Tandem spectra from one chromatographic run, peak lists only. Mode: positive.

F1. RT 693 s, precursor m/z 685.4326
90.977, 3
158.963, 11
200.948, 4
208.890, 3
216.922, 22
218.921, 5
226.949, 32
294.936, 3
326.902, 2
336.921, 4
342.867, 4
354.895, 3
685.432, 100

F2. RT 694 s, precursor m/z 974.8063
90.977, 7
158.963, 11
200.952, 5
216.921, 5
226.950, 100
227.954, 4
294.936, 19
352.893, 4
362.926, 59
430.912, 70
498.900, 15
499.899, 4
566.886, 16
634.870, 8
702.856, 9

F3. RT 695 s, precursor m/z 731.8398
90.976, 8
158.963, 25
200.951, 19
216.920, 11
226.950, 100
227.949, 6
294.935, 9
352.896, 6
362.923, 13
430.908, 6
663.426, 4
687.443, 9
688.437, 5

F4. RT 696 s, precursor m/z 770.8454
90.976, 4
158.963, 15
226.950, 100
294.938, 12
362.924, 23
430.911, 15

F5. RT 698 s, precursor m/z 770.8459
158.962, 17
226.950, 100
294.937, 7
362.924, 19
430.913, 14

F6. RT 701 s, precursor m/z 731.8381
90.977, 10
158.963, 32
200.950, 12
216.919, 7
226.949, 100
352.891, 4
362.925, 15
430.907, 11
687.449, 6

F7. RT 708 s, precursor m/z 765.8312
90.976, 4
158.963, 22
218.921, 8
226.950, 100
294.937, 6
354.895, 4
362.924, 21
430.914, 8

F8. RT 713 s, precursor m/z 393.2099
90.977, 9
158.964, 13
226.951, 5
391.197, 9
393.208, 100

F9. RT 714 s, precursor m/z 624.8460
90.977, 6
158.964, 11
216.922, 18
218.919, 6
226.950, 27
477.989, 4
540.005, 11
622.027, 100
623.031, 20

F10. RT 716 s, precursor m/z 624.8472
90.976, 8
158.963, 16
216.922, 20
218.920, 5
226.951, 31
540.007, 10
622.028, 100
623.030, 16

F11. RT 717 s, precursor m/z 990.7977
158.963, 20
200.949, 7
216.922, 15
226.951, 100
243.939, 7
294.939, 10
298.976, 4
306.896, 4
336.925, 7
344.863, 4
352.894, 9
362.926, 23
378.916, 12
379.911, 4
420.888, 11
430.914, 10
446.899, 8
447.904, 13
488.866, 6
498.901, 7
514.878, 7
515.878, 9
650.867, 5
986.667, 4
987.172, 6
987.644, 4

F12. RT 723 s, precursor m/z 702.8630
158.963, 26
200.951, 5
226.951, 100
227.955, 5
294.938, 5
362.926, 18

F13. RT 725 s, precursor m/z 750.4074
216.923, 4
226.951, 6
709.380, 100
710.385, 48
711.381, 52
712.383, 18

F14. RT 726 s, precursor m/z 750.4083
226.952, 5
709.381, 100
710.385, 49
711.381, 53
712.384, 20

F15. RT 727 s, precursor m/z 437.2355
184.889, 18
252.879, 3
435.222, 4
437.235, 100

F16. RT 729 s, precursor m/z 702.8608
90.976, 5
158.964, 30
200.953, 13
226.951, 100
362.850, 4
362.928, 19
430.918, 5

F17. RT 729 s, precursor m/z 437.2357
184.889, 25
185.888, 9
252.874, 7
371.162, 9
372.166, 4
435.219, 5
437.236, 100

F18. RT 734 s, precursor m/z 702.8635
90.977, 7
158.964, 23
226.951, 100
362.926, 17
430.912, 7

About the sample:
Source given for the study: Marine Sediment
Acquired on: impact
Study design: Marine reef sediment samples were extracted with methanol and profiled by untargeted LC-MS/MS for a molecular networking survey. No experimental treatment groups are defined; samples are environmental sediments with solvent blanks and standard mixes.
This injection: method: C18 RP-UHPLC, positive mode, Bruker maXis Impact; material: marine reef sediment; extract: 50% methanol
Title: SEED Sediment Samples Dec 2018
MassIVE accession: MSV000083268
